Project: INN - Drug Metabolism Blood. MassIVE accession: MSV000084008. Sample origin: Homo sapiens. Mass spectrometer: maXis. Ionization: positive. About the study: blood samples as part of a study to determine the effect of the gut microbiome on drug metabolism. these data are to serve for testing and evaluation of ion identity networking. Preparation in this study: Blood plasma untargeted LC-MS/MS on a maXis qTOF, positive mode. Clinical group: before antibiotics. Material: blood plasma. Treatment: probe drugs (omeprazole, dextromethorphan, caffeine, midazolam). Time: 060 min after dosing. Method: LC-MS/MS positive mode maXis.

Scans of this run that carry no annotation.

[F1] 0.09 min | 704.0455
84.079  646
415.984  570
564.699  742
602.008  532
621.303  608
627.842  551
643.962  1958
644.017  9999
645.020  1521
646.008  723

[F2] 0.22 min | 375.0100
112.900  1305
140.069  1072
257.959  1623
259.990  1333
260.853  1072
272.977  1044
277.104  1014
285.023  1072
349.029  1160
375.014  9999

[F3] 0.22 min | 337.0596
80.947  1221
90.975  500
138.049  381
172.980  959
199.988  443
203.053  1084
204.027  449
233.055  381
279.060  665
337.062  9999

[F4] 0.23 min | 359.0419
96.921  451
134.021  335
204.025  687
232.899  296
257.047  246
269.048  2278
287.059  291
301.037  574
315.055  249
359.042  9999

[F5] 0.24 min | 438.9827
80.946  592
226.946  351
255.029  486
261.041  356
272.846  447
381.019  2208
382.018  385
396.988  1044
403.007  9999
404.013  918

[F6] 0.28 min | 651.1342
269.050  491
315.080  9999
316.084  1594
317.084  221
337.058  261
357.018  201
359.044  6967
360.048  1087
651.133  3281

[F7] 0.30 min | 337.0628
132.003  335
146.018  230
203.077  482
204.025  1313
217.057  159
221.088  197
233.052  259
247.063  239
279.057  1063
337.064  9999

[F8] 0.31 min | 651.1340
269.046  333
315.081  9999
316.081  1417
337.067  280
355.036  244
359.044  5258
360.048  1000
651.136  3054

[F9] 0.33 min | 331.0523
155.998  312
183.040  428
207.039  720
225.055  808
243.067  1664
261.082  543
269.046  754
287.056  1588
305.070  2125
331.054  9999

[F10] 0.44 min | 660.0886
203.066  809
224.014  1037
257.076  597
315.080  9999
316.076  914
353.034  668
369.001  1423
406.471  475
546.054  597
616.080  580

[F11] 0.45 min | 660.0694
293.106  604
309.101  543
315.083  9999
316.084  1689
316.131  419
331.064  620
368.992  1566
393.948  465
445.062  481
546.053  403

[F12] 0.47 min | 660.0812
144.108  692
203.058  588
280.011  640
281.004  674
293.096  571
315.079  9999
316.078  1367
368.995  674
375.012  640
396.080  623

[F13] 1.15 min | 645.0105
175.036  3015
436.753  2059
462.856  2352
574.833  1397
578.827  2794
592.860  1838
628.863  2427
633.697  2059
645.016  9999

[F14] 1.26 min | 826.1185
146.065  833
188.074  2046
189.073  1136
205.098  4414
622.026  9999
623.029  3315
624.029  701
657.995  738
696.009  890
738.765  738

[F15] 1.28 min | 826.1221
118.071  555
188.074  1299
205.099  2337
227.082  449
249.059  626
540.012  614
622.029  9999
623.038  1948
754.038  449
774.504  1346

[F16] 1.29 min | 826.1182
188.070  2812
205.098  3625
206.102  1147
414.772  530
622.024  9999
623.037  2392
624.033  506
625.158  604
629.087  530
704.383  506

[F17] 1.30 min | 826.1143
188.073  757
205.101  2912
206.097  623
447.000  316
622.030  9999
623.032  1357
624.028  308
644.009  805
660.443  292
714.822  355

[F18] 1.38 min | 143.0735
142.069  9999
143.006  3840
143.073  5361

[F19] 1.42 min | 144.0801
84.956  1142
144.082  9999

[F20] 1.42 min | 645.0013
124.921  3250
205.099  9999
243.038  4875
294.992  3751
297.950  4376
497.653  3626
550.164  3125
559.121  6749
587.613  3250
627.176  3125

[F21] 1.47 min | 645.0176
176.043  2110
318.845  2178
449.973  2314
470.870  3335
523.964  2110
530.046  1769
561.746  1224
637.122  1224
639.028  2246
645.012  9999

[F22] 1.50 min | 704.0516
300.886  627
396.013  652
478.913  887
523.004  679
604.993  914
644.017  9999
645.005  2115
645.048  1671
646.014  1488
696.694  627

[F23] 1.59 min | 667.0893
214.989  554
309.934  659
414.887  589
559.040  710
592.776  641
621.932  589
621.977  1074
622.026  9999
623.026  2566
624.041  572

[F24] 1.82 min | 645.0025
412.862  2921
478.888  4494
491.051  2696
491.419  4381
516.937  3370
526.859  3596
553.886  3145
583.012  6513
603.181  2696
645.007  9999

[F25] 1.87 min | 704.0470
154.021  438
175.037  1277
518.016  438
640.802  420
643.892  438
643.958  456
644.017  9999
645.012  2080
645.982  529
646.477  602

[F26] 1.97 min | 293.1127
90.966  341
94.032  887
132.068  443
160.062  9999
161.066  429
175.032  400
191.019  363
248.920  465
250.015  436
252.953  349

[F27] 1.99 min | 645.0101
171.208  5485
257.994  4677
437.741  2581
478.819  4194
491.778  4032
544.891  3064
557.816  4517
576.953  4840
645.019  9999

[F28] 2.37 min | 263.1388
107.080  601
130.990  808
149.022  601
217.030  924
241.020  785
243.018  554
246.203  924
254.953  370
256.977  601
263.142  9999

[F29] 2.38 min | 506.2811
129.103  1610
159.093  2086
285.151  1020
459.237  1066
466.685  1088
470.196  884
472.745  929
473.281  1157
488.321  1247
506.286  9999

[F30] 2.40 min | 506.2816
83.020  1305
84.047  1421
159.093  2666
288.216  2174
304.178  1651
451.254  1421
497.529  1623
502.022  3332
502.605  1362
506.279  9999

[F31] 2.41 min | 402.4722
86.093  2724
130.065  4834
158.096  2236
159.093  5654
173.131  4035
175.120  4987
288.203  9999
289.210  2134
323.181  3291
343.840  1953

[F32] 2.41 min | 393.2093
135.005  432
200.944  328
219.062  343
270.988  551
311.171  477
329.157  358
338.204  760
363.982  402
376.139  1028
393.208  9999

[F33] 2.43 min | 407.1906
126.091  602
129.102  602
155.050  637
175.033  673
175.070  885
217.137  619
223.098  655
229.003  637
349.184  2744
407.191  9999

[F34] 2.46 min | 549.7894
83.061  189
110.071  1182
159.093  332
175.120  347
271.104  167
296.151  1255
297.150  220
306.118  237
324.145  985
549.788  9999

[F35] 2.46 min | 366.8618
86.096  6191
110.071  3911
130.065  3298
159.095  3264
173.129  7280
175.117  6327
288.201  9999
296.148  7416
306.121  3061
324.146  9115

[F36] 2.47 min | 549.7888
110.070  1345
159.092  467
251.126  480
271.185  340
296.151  1280
297.148  280
306.118  305
324.145  1327
482.258  271
549.788  9999

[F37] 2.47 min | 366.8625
86.096  4887
159.094  2142
173.128  4472
175.121  3571
261.111  2068
288.205  9999
296.146  3083
306.118  3496
324.142  4963
360.850  2632

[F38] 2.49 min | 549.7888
110.072  1795
159.094  798
296.150  997
324.143  1460
341.181  550
472.291  391
488.350  351
526.076  431
548.058  559
549.788  9999

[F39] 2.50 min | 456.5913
102.057  9192
129.117  8391
159.089  9999
219.040  5516
224.193  3909
253.128  4252
322.192  4713
361.680  4022
407.253  7124
413.074  4596

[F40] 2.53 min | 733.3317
120.081  958
135.004  979
389.126  1064
445.250  1042
447.257  1106
645.321  1595
645.360  1064
646.345  1532
657.909  1000
733.330  9999

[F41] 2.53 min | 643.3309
157.082  6801
199.092  7001
233.095  7402
244.924  6401
261.088  7797
382.972  6801
406.846  7597
409.887  7001
513.286  9999
566.432  7597

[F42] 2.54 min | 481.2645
305.873  762
323.178  708
358.081  781
377.199  617
395.210  526
416.715  726
428.946  526
454.994  599
473.658  617
481.259  9999

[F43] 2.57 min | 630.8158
550.282  1918
550.793  1311
561.784  1252
570.791  9999
571.292  4148
571.793  2407
612.814  2778
613.305  2054
613.795  1350
630.814  9706

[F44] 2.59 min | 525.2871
82.945  1229
225.065  810
271.881  1424
321.075  737
339.986  786
348.034  1081
404.899  958
444.806  835
459.050  835
525.290  9999

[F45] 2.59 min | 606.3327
132.082  1317
175.128  1351
216.934  1791
226.939  1182
251.154  3039
296.150  2060
459.015  1385
471.116  1351
551.304  1317
606.327  9999

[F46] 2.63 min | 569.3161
187.992  540
285.110  695
304.955  734
390.110  579
450.009  579
491.269  676
507.958  714
519.968  695
548.963  598
569.314  9999

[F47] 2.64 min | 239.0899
101.608  530
120.080  1748
192.096  688
207.635  864
239.091  9999

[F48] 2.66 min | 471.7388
86.096  9999
110.070  518
132.103  4934
173.127  570
245.187  2085
296.152  1578
324.143  1631
350.150  522
397.190  732
453.188  534

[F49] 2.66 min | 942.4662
268.970  470
296.151  647
324.150  929
325.154  532
776.548  470
783.375  470
793.375  647
805.423  616
811.358  939
942.471  9999

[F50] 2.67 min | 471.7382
86.095  9999
87.099  1010
110.070  826
132.102  5063
133.103  905
245.188  1495
296.152  1285
324.148  1167
349.652  813
397.181  1285

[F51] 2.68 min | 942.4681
129.105  1164
153.054  1224
314.147  1164
421.882  1105
453.181  1254
465.923  1105
793.362  1850
851.050  1284
940.907  1164
942.470  9999

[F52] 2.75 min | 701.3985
437.134  959
492.912  815
512.842  863
523.129  743
529.082  1007
575.899  767
578.827  1007
592.873  743
644.010  9999
698.243  767

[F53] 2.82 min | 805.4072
316.124  1424
456.192  1880
470.225  1709
490.286  1538
543.234  1567
558.819  1282
646.321  1538
656.300  1510
675.321  1510
805.419  9999

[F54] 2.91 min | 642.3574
80.947  5165
314.982  4834
346.849  5668
398.041  5834
412.300  9999
430.302  5165
536.894  5000
553.033  5834
592.212  5000
639.218  7831

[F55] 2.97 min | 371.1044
197.057  906
213.187  877
240.944  702
279.220  643
292.910  818
293.169  1053
329.164  673
341.084  731
356.127  702
371.105  9999

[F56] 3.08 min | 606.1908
228.033  3315
229.038  325
246.044  2937
247.049  241
264.056  984
417.113  9999
418.116  2446
419.120  214

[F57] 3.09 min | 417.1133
228.033  7240
229.038  704
232.028  471
246.045  9999
247.050  868
248.054  367
264.057  6430
265.055  486
266.058  536
417.113  7704

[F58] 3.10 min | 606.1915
228.034  3859
229.035  446
243.089  253
246.045  2868
264.056  1799
417.113  9999
418.114  2541
419.110  338

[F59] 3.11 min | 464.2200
158.081  896
288.158  4228
289.161  1200
297.129  2347
299.135  716
311.140  681
369.138  1093
430.301  645
433.476  645
464.221  9999

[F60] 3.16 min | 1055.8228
138.052  4253
204.089  9999
274.094  4189
292.097  5493
366.142  4792
607.314  2095
849.563  2348
1010.593  2190
1052.433  2317
1053.514  2253
